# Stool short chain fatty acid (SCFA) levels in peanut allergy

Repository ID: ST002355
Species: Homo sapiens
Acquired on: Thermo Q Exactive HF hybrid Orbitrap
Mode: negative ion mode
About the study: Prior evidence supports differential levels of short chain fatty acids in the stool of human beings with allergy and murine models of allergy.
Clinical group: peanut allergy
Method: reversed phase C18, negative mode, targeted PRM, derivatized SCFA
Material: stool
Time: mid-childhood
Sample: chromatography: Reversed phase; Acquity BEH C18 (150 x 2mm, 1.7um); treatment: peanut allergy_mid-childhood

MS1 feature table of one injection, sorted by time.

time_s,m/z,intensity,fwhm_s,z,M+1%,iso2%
488,318.9791,8.0e3,1,-,-,-
488,175.9679,1.1e4,3,-,-,-
488,442.8944,1.8e4,6,-,-,-
488,308.1254,1.6e4,2,-,-,-
488,214.1070,9.6e3,2,-,-,-
488,182.9879,9.5e3,3,-,-,-
488,160.8918,7.1e3,3,-,-,-
488,179.9805,6.2e3,2,-,-,-
489,217.8654,1.6e4,4,-,-,-
489,293.8849,1.2e4,4,-,-,-
489,322.8869,1.0e4,4,-,-,-
489,210.9367,9.1e3,2,-,-,-
489,329.8386,7.4e3,2,-,-,-
489,228.9022,1.8e4,3,-,-,-
489,197.9226,1.7e4,4,-,-,-
489,218.9819,1.4e4,3,-,-,-
489,265.9105,1.3e4,3,-,-,-
489,301.9183,1.3e4,3,-,-,-
489,159.1017,1.2e4,3,-,-,-
489,182.8994,1.2e4,3,-,-,-
489,181.9465,1.2e4,5,-,-,-
489,482.1572,1.1e4,2,-,-,-
489,327.9740,9.7e3,3,-,-,-
489,171.1019,9.2e3,3,-,-,-
489,185.9155,9.1e3,3,-,-,-
489,233.9465,9.0e3,2,-,-,-
489,325.8622,8.5e3,2,-,-,-
489,388.8913,6.7e3,2,-,-,-
489,205.8392,2.1e4,4,-,-,-
489,241.8823,1.5e4,3,-,-,-
489,226.9177,1.4e4,4,-,-,-
489,171.0267,1.1e4,3,-,-,-
489,218.9699,9.5e3,2,-,-,-
489,399.9201,8.7e3,2,-,-,-
489,196.9213,8.2e3,2,-,-,-
489,160.9346,8.0e3,2,-,-,-
489,215.0922,7.1e3,2,-,-,-
489,183.0268,7.1e3,2,-,-,-
489,294.8852,6.8e3,2,-,-,-
489,242.8745,6.7e3,2,-,-,-
489,358.1777,6.5e3,2,-,-,-
489,254.9054,5.7e3,1,-,-,-
489,153.9323,4.8e3,1,-,-,-
489,207.8364,2.0e4,3,-,-,-
489,163.8965,1.4e4,2,-,-,-
489,245.1604,1.1e4,2,-,-,-
489,234.1576,1.0e4,1,-,-,-
489,298.8875,9.5e3,3,-,-,-
489,337.8890,6.1e3,2,-,-,-
490,207.9755,9.9e3,3,-,-,-
490,199.9207,9.2e3,3,-,-,-
490,393.1722,8.5e3,3,-,-,-
490,209.8333,8.4e3,1,-,-,-
490,202.9859,8.1e3,2,-,-,-
490,165.8936,8.1e3,3,-,-,-
490,166.9256,7.9e3,2,-,-,-
490,209.9187,7.9e3,2,-,-,-
490,151.0390,7.6e3,2,-,-,-
490,358.1413,6.9e3,2,-,-,-
490,199.0019,6.7e3,2,-,-,-
490,292.8705,6.1e3,1,-,-,-
490,361.8724,2.0e4,5,-,-,-
490,252.9966,1.9e4,4,-,-,-
490,230.8996,9.6e3,2,-,-,-
490,150.9460,7.5e3,2,-,-,-
490,182.9208,6.3e3,2,-,-,-
490,246.8864,2.0e4,4,-,-,-
490,208.9339,1.8e4,8,-,-,-
490,375.8782,1.3e4,4,-,-,-
490,323.9095,1.2e4,3,-,-,-
490,287.9057,6.4e3,2,-,-,-
490,241.8917,2.4e4,5,-,-,-
490,228.1252,1.8e4,2,-,-,-
490,362.1724,1.6e4,2,-,-,-
490,339.2000,8.3e3,2,-,-,-
490,317.8924,6.5e3,2,-,-,-
491,165.0185,1.9e4,2,-,-,-
491,244.9852,9.1e3,3,-,-,-
491,427.9885,2.3e4,5,-,-,-
491,357.1862,1.9e4,3,-,-,-
491,312.1723,1.7e4,5,-,-,-
491,174.9145,1.6e4,2,-,-,-
491,199.8990,1.5e4,5,-,-,-
491,318.9999,1.4e4,1,-,-,-
491,228.1171,1.1e4,2,-,-,-
491,172.0971,1.1e4,3,-,-,-
491,163.9405,8.8e3,3,-,-,-
491,340.1035,2.4e4,6,-,-,-
491,325.0323,2.0e4,3,-,-,-
491,330.8993,1.8e4,5,-,-,-
491,264.0625,1.8e4,2,-,-,-
492,368.0344,2.3e4,2,-,-,-
492,289.1000,2.2e4,5,-,-,-
492,459.1583,2.0e4,3,-,-,-
492,443.8658,2.0e4,4,-,-,-
492,361.9982,2.0e4,5,-,-,-
492,401.0276,1.8e4,2,-,-,-
492,327.1273,1.7e4,5,-,-,-
492,400.0143,2.2e4,4,-,-,-
492,324.9987,2.1e4,5,-,-,-
492,334.0252,2.0e4,2,-,-,-
492,311.9347,1.9e4,5,-,-,-
492,342.9477,1.7e4,3,-,-,-
493,341.1547,2.3e4,4,-,-,-
493,220.9129,2.1e4,5,-,-,-
493,294.9149,2.0e4,9,-,-,-
493,351.9693,2.6e4,5,-,-,-
493,394.8913,2.5e4,3,-,-,-
493,174.9964,1.5e4,5,-,-,-
493,299.9192,2.6e4,8,-,-,-
493,199.0582,1.8e4,6,-,-,-
493,154.9952,1.8e4,4,-,-,-
493,151.0391,1.1e4,5,-,-,-
494,176.8165,2.5e4,6,-,-,-
494,404.0978,1.8e4,2,-,-,-
494,395.9087,1.6e4,13,-,-,-
494,172.0971,1.6e4,1,-,-,-
494,434.9985,1.8e4,2,-,-,-
495,232.7633,1.4e4,3,-,-,-
495,286.9084,1.2e4,2,-,-,-
495,175.9679,1.2e4,39,-,-,-
495,320.9768,1.8e4,3,-,-,-
495,494.1200,1.7e4,1,-,-,-
495,174.9141,1.5e4,11,-,-,-
495,188.9325,1.4e4,1,-,-,-
495,196.9433,1.2e4,2,-,-,-
495,181.9369,1.1e4,2,-,-,-
495,235.8613,1.0e4,10,-,-,-
495,182.9879,9.4e3,23,-,-,-
495,243.1237,8.8e3,41,-,-,-
496,318.9791,2.5e4,3,-,-,-
496,228.9633,1.2e4,61,-,-,-
496,336.0815,1.0e4,1,-,-,-
496,294.1099,9.4e3,2,-,-,-
496,437.8490,8.8e3,5,-,-,-
496,234.7611,8.4e3,4,-,-,-
496,249.9048,8.0e3,45,-,-,-
496,324.9427,7.5e3,59,-,-,-
496,235.9921,6.9e3,2,-,-,-
496,343.9062,2.0e4,68,-,-,-
496,273.9185,1.3e4,5,-,-,-
496,394.8915,1.2e4,11,-,-,-
496,399.9201,1.1e4,59,-,-,-
496,272.8990,1.1e4,55,-,-,-
496,283.1011,8.3e3,3,-,-,-
496,180.9229,6.6e3,3,-,-,-
496,341.1065,6.6e3,2,-,-,-
496,292.8706,6.5e3,33,-,-,-
496,200.9190,6.4e3,49,-,-,-
496,168.9195,6.3e3,4,-,-,-
496,296.8904,1.5e4,61,-,-,-
496,307.8906,9.8e3,56,-,-,-
496,166.9258,9.8e3,4,-,-,-
496,320.9038,9.4e3,60,-,-,-
496,316.9062,9.0e3,25,-,-,-
496,213.0224,6.7e3,9,-,-,-
497,248.9187,2.1e4,67,-,-,-
497,218.9700,1.0e4,36,-,-,-
497,171.1019,8.6e3,55,-,-,-
497,299.1324,8.3e3,6,-,-,-
497,468.8971,6.9e3,3,-,-,-
497,356.8309,6.4e3,58,-,-,-
497,154.0136,5.1e3,2,-,-,-
497,218.9820,1.4e4,59,-,-,-
497,168.0295,7.9e3,21,-,-,-
497,165.0549,6.3e3,57,-,-,-
497,227.9665,1.1e4,55,-,-,-
497,157.0497,9.2e3,59,-,-,-
497,279.9548,9.0e3,37,-,-,-
497,328.8947,6.8e3,46,-,-,-
497,228.0956,5.6e3,9,-,-,-
497,267.8869,5.0e3,3,-,-,-
497,207.8775,4.9e3,8,-,-,-
497,322.1602,1.0e4,4,-,-,-
497,237.8974,7.1e3,59,-,-,-
497,210.0404,6.9e3,2,-,-,-
497,204.9562,5.4e3,8,-,-,-
497,307.8562,4.8e3,3,-,-,-
498,159.8930,6.0e3,52,-,-,-
498,320.8864,5.3e3,7,-,-,-
498,377.8673,5.1e3,2,-,-,-
498,226.9178,1.5e4,53,-,-,-
498,445.1118,1.3e4,3,-,-,-
498,209.9350,9.3e3,60,-,-,-
498,488.8290,6.2e3,35,-,-,-
498,384.8848,5.5e3,5,-,-,-
498,224.8828,5.1e3,9,-,-,-
498,171.0267,7.2e3,37,-,-,-
498,210.9367,6.2e3,57,-,-,-
498,444.8915,5.9e3,40,-,-,-
498,212.9106,5.7e3,6,-,-,-
498,386.8626,5.5e3,3,-,-,-
498,259.1188,5.4e3,7,-,-,-
498,299.0205,4.8e3,2,-,-,-
499,199.0971,8.4e3,42,-,-,-
499,355.1225,5.1e3,5,-,-,-
499,237.9243,4.8e3,6,-,-,-
499,225.1683,1.9e4,2,-,-,-
499,174.9972,1.1e4,2,-,-,-
499,160.8412,7.2e3,37,-,-,-
499,162.8383,5.7e3,26,-,-,-
499,433.8371,5.2e3,6,-,-,-
499,225.0474,1.8e4,3,-,-,-
499,309.8797,1.1e4,59,-,-,-
499,292.9869,7.7e3,9,-,-,-
499,265.0307,7.2e3,14,-,-,-
499,345.8644,5.3e3,8,-,-,-
499,210.9496,5.3e3,11,-,-,-
500,297.1167,1.5e4,6,-,-,-
500,430.9287,6.6e3,23,-,-,-
500,257.0655,9.4e3,10,-,-,-
500,184.8956,4.8e3,5,-,-,-
500,393.0822,6.6e3,3,-,-,-
500,162.9117,5.2e3,12,-,-,-
500,267.8870,4.8e3,1,-,-,-
500,365.8894,6.3e3,6,-,-,-
500,390.9019,5.0e3,18,-,-,-
500,204.9663,4.8e3,7,-,-,-
501,323.0572,2.2e4,8,-,-,-
501,190.8878,6.5e3,58,-,-,-
501,202.9179,5.9e3,7,-,-,-
501,369.8612,5.8e3,10,-,-,-
501,391.0451,5.4e3,3,-,-,-
501,387.8760,5.1e3,5,-,-,-
501,387.1150,5.1e3,3,-,-,-
501,271.1554,4.9e3,7,-,-,-
501,283.9471,4.8e3,7,-,-,-
501,179.0343,5.2e3,10,-,-,-
501,188.8870,5.1e3,7,-,-,-
502,190.0140,5.5e3,2,-,-,-
502,321.1920,5.3e3,5,-,-,-
502,411.8552,5.3e3,6,-,-,-
502,294.1099,1.0e4,4,-,-,-
502,159.9810,7.1e3,59,-,-,-
502,181.0168,6.2e3,2,-,-,-
502,169.0498,5.3e3,3,-,-,-
502,168.8355,4.9e3,12,-,-,-
502,213.1129,4.9e3,2,-,-,-
503,163.8966,2.2e4,58,-,-,-
503,171.8310,6.8e3,8,-,-,-
503,248.8872,5.0e3,8,-,-,-
503,241.8919,2.1e4,61,-,-,-
503,170.9846,1.2e4,61,-,-,-
503,261.0592,8.7e3,8,-,-,-
503,463.1227,8.6e3,3,-,-,-
503,282.9498,8.1e3,52,-,-,-
503,222.9108,6.3e3,53,-,-,-
503,295.8819,5.7e3,20,-,-,-
503,425.1258,8.3e3,14,-,-,-
503,392.8700,4.8e3,10,-,-,-
503,193.9317,4.7e3,3,-,-,-
503,432.8656,5.4e3,10,-,-,-
503,306.9378,5.3e3,3,-,-,-
503,356.1623,5.0e3,14,-,-,-
503,259.9095,4.8e3,4,-,-,-
503,181.9313,4.8e3,2,-,-,-
504,185.0813,1.1e4,26,-,-,-
504,266.9101,6.3e3,59,-,-,-
504,283.9134,1.1e4,61,-,-,-
504,341.1066,1.0e4,12,-,-,-
504,197.0813,5.8e3,16,-,-,-
504,207.0659,8.6e3,10,-,-,-
504,345.1548,8.6e3,4,-,-,-
504,215.1286,5.5e3,3,-,-,-
504,153.9324,5.4e3,5,-,-,-
505,190.0140,8.7e3,3,-,-,-
505,391.8972,6.5e3,59,-,-,-
505,224.9127,5.4e3,17,-,-,-
505,185.0425,5.0e3,7,-,-,-
505,209.8334,1.3e4,58,-,-,-
505,379.1936,1.2e4,2,-,-,-
505,257.1395,1.0e4,8,-,-,-
505,352.1746,6.7e3,3,-,-,-
505,235.9905,9.4e3,11,-,-,-
505,315.1917,6.5e3,2,-,-,-
506,385.9763,1.4e4,3,-,-,-
506,197.9226,1.8e4,61,-,-,-
506,265.8900,1.4e4,60,-,-,-
506,362.8759,9.9e3,59,-,-,-
506,227.1286,6.9e3,24,-,-,-
506,409.1308,5.2e3,4,-,-,-
506,229.0716,5.0e3,9,-,-,-
506,259.1552,9.8e3,6,-,-,-
506,154.0137,5.6e3,11,-,-,-
507,338.0998,1.5e4,3,-,-,-
507,207.0507,5.3e3,3,-,-,-
507,171.0193,5.2e3,2,-,-,-
507,171.8311,5.1e3,4,-,-,-
507,201.0764,5.0e3,9,-,-,-
507,389.8920,5.2e3,11,-,-,-
507,322.8933,5.1e3,4,-,-,-
507,322.1602,8.4e3,3,-,-,-
507,385.9392,5.0e3,13,-,-,-
507,325.1118,9.1e3,7,-,-,-
507,150.9459,8.2e3,60,-,-,-
507,180.9293,7.2e3,6,-,-,-
508,180.8120,5.4e3,8,-,-,-
508,242.8747,7.9e3,5,-,-,-
508,327.1805,5.0e3,13,-,-,-
509,293.8850,1.4e4,59,-,-,-
509,388.1711,8.6e3,3,-,-,-
509,243.1601,5.9e3,18,-,-,-
509,391.1768,5.9e3,6,-,-,-
509,194.9866,5.8e3,3,-,-,-
509,174.9142,1.2e4,6,-,-,-
509,365.8892,4.9e3,3,-,-,-
510,345.1710,6.8e3,3,-,-,-
510,411.1463,1.9e4,5,-,-,-
510,496.1733,5.8e3,2,-,-,-
510,369.8612,5.6e3,45,-,-,-
510,450.1675,2.0e4,3,1,28,-
510,414.0923,1.9e4,3,-,-,-
510,248.9095,8.4e3,58,-,-,-
510,171.8311,5.2e3,3,-,-,-
510,299.1491,1.2e4,60,-,-,-
510,396.9899,7.8e3,3,-,-,-
510,404.0635,6.1e3,2,-,-,-
510,433.8371,5.5e3,16,-,-,-
510,286.9123,4.9e3,10,-,-,-
511,181.0158,8.2e3,19,-,-,-
511,355.1952,7.4e3,44,-,-,-
511,398.9878,6.5e3,2,-,-,-
511,436.0743,6.5e3,2,-,-,-
511,183.0268,5.9e3,40,-,-,-
511,166.9259,5.6e3,11,-,-,-
511,387.8760,5.6e3,17,-,-,-
511,392.8700,5.1e3,33,-,-,-
511,180.0408,5.0e3,19,-,-,-
511,312.9356,5.0e3,14,-,-,-
511,345.8644,4.8e3,2,-,-,-
511,204.9562,5.9e3,16,-,-,-
511,230.7662,4.8e3,5,-,-,-
511,170.8325,7.3e3,56,-,-,-
511,188.8870,5.6e3,8,-,-,-
511,271.1553,5.3e3,18,-,-,-
511,187.0606,5.2e3,6,-,-,-
511,417.9254,4.9e3,2,-,-,-
512,307.1415,8.8e3,2,-,-,-
512,310.1603,7.3e3,2,-,-,-
512,239.1288,5.0e3,12,-,-,-
512,216.9368,1.4e4,60,-,-,-
512,174.9142,1.3e4,4,-,-,-
512,235.8608,9.3e3,3,-,-,-
512,180.9294,7.8e3,4,-,-,-
512,265.8510,1.4e4,59,-,-,-
512,174.9975,8.8e3,1,-,-,-
512,365.8894,6.6e3,6,-,-,-
512,189.0763,4.7e3,2,-,-,-
513,438.8742,7.8e3,60,-,-,-
513,255.0333,5.9e3,10,-,-,-
514,294.1099,5.8e3,2,-,-,-
514,229.1443,5.4e3,8,-,-,-
514,402.8991,5.1e3,15,-,-,-
514,204.9663,5.1e3,4,-,-,-
514,386.8626,4.7e3,13,-,-,-
514,230.8997,1.0e4,60,-,-,-
514,364.8780,8.1e3,59,-,-,-
514,171.8310,6.4e3,5,-,-,-
514,185.0425,5.6e3,34,-,-,-
514,316.8971,4.8e3,3,-,-,-
514,273.9235,4.8e3,8,-,-,-
514,253.9551,1.5e4,61,-,-,-
514,174.9966,1.4e4,3,-,-,-
514,468.8971,5.3e3,12,-,-,-
514,168.8355,5.1e3,14,-,-,-
514,259.1188,4.8e3,15,-,-,-
515,180.9295,7.2e3,8,-,-,-
515,252.8836,4.9e3,2,-,-,-
515,385.9392,5.6e3,25,-,-,-
516,470.1433,1.1e4,2,-,-,-
516,213.1128,7.9e3,31,-,-,-
516,358.8612,6.2e3,40,-,-,-
516,237.9243,4.8e3,9,-,-,-
516,297.1168,1.4e4,7,-,-,-
516,331.1553,9.2e3,8,-,-,-
516,167.8359,2.0e4,57,-,-,-
516,171.8312,6.7e3,7,-,-,-
516,321.9427,5.1e3,12,-,-,-
516,174.9145,1.3e4,4,-,-,-
516,235.8620,9.4e3,4,-,-,-
516,236.1039,5.5e3,7,-,-,-
517,217.8652,2.4e4,60,-,-,-
517,154.8976,1.3e4,62,-,-,-
517,299.0959,7.3e3,8,-,-,-
517,169.0498,6.0e3,5,-,-,-
517,411.8551,5.7e3,19,-,-,-
517,244.8880,5.1e3,10,-,-,-
518,255.1239,1.2e4,12,-,-,-
518,464.8788,7.7e3,58,-,-,-
518,166.9258,5.7e3,7,-,-,-
519,371.1173,5.3e3,4,-,-,-
519,202.9179,4.9e3,14,-,-,-
519,235.8614,7.7e3,4,-,-,-
519,294.8852,7.7e3,38,-,-,-
519,224.9126,5.9e3,5,-,-,-
519,280.0885,5.4e3,14,-,-,-
519,345.8644,5.0e3,4,-,-,-
520,187.8882,5.3e3,5,-,-,-
520,180.9229,5.3e3,11,-,-,-
520,222.9154,1.1e4,60,-,-,-
